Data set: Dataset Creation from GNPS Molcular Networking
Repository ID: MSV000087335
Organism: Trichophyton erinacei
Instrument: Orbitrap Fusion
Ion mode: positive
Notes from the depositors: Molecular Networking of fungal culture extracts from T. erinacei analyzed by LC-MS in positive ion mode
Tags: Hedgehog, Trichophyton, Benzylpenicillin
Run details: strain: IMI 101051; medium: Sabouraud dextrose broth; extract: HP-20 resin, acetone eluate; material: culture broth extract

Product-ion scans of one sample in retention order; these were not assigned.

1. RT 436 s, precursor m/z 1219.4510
**ABUNDANT (33-100%)** 1201.396	1202.399
**LESS ABUNDANT (8-33%)** 1072.268	1175.426	1183.418	1191.354	1192.385
**LOW ABUNDANCE (0-8%)** 937.360	964.341	991.370	1104.355	1105.409	1122.392	1176.435	1184.601

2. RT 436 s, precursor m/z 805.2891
**ABUNDANT (33-100%)** 787.273
**LESS ABUNDANT (8-33%)** 769.348	788.267
**LOW ABUNDANCE (0-8%)** 708.323	743.168	761.343	777.262	778.379

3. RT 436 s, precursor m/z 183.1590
**ABUNDANT (33-100%)** 142.049	154.139	156.065
**LESS ABUNDANT (8-33%)** 70.010	84.054	86.022	113.054	114.050	115.106	127.015	153.099	155.129	157.007	164.148	166.150	166.927	168.029	183.157

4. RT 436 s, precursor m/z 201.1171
**ABUNDANT (33-100%)** 159.036
**LESS ABUNDANT (8-33%)** 160.053	184.071
**LOW ABUNDANCE (0-8%)** 172.102	183.069

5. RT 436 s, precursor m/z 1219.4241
**ABUNDANT (33-100%)** 1201.387	1202.436
**LESS ABUNDANT (8-33%)** 1072.342	1123.352	1175.452	1183.395	1184.424	1191.437	1192.457
**LOW ABUNDANCE (0-8%)** 748.219	749.370	952.229	991.379	992.409	1009.223	1105.367	1122.288	1158.463

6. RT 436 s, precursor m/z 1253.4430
**ABUNDANT (33-100%)** 603.220	1065.344	1066.393	1083.390
**LESS ABUNDANT (8-33%)** 472.208	604.231	633.264	640.304	651.213	885.316	918.404	1037.419	1038.316	1047.367	1048.393	1084.350	1235.333
**LOW ABUNDANCE (0-8%)** 896.490

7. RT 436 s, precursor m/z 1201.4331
**ABUNDANT (33-100%)** 1104.385	1183.401	1184.409
**LESS ABUNDANT (8-33%)** 731.289	919.237	991.309	992.463	1086.403	1105.321	1132.393	1157.411	1165.347	1166.404	1173.438
**LOW ABUNDANCE (0-8%)** 917.276	1054.426	1139.343	1158.391

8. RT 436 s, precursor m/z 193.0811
**ABUNDANT (33-100%)** 188.052	189.003
**LESS ABUNDANT (8-33%)** 186.039	189.985
**LOW ABUNDANCE (0-8%)** 187.001

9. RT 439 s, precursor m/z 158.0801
**ABUNDANT (33-100%)** 112.055	114.032	130.101
**LESS ABUNDANT (8-33%)** 73.075	83.995	86.113	101.958

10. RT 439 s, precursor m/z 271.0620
**ABUNDANT (33-100%)** 160.022	225.118
**LESS ABUNDANT (8-33%)** 114.102	128.046	174.014	226.065	227.239
**LOW ABUNDANCE (0-8%)** 110.003	143.912	158.007	179.127	181.145	235.275	242.098	243.069	253.161

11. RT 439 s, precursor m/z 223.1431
**ABUNDANT (33-100%)** 181.142	195.115
**LESS ABUNDANT (8-33%)** 182.141
**LOW ABUNDANCE (0-8%)** 196.126	204.198	205.061

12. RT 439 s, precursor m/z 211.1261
**ABUNDANT (33-100%)** 169.047	170.116	181.126	193.061
**LESS ABUNDANT (8-33%)** 139.987	148.140	183.144	194.104	195.177	206.069
**LOW ABUNDANCE (0-8%)** 70.074	98.056	164.868	165.998	167.003	167.890	171.139	196.191
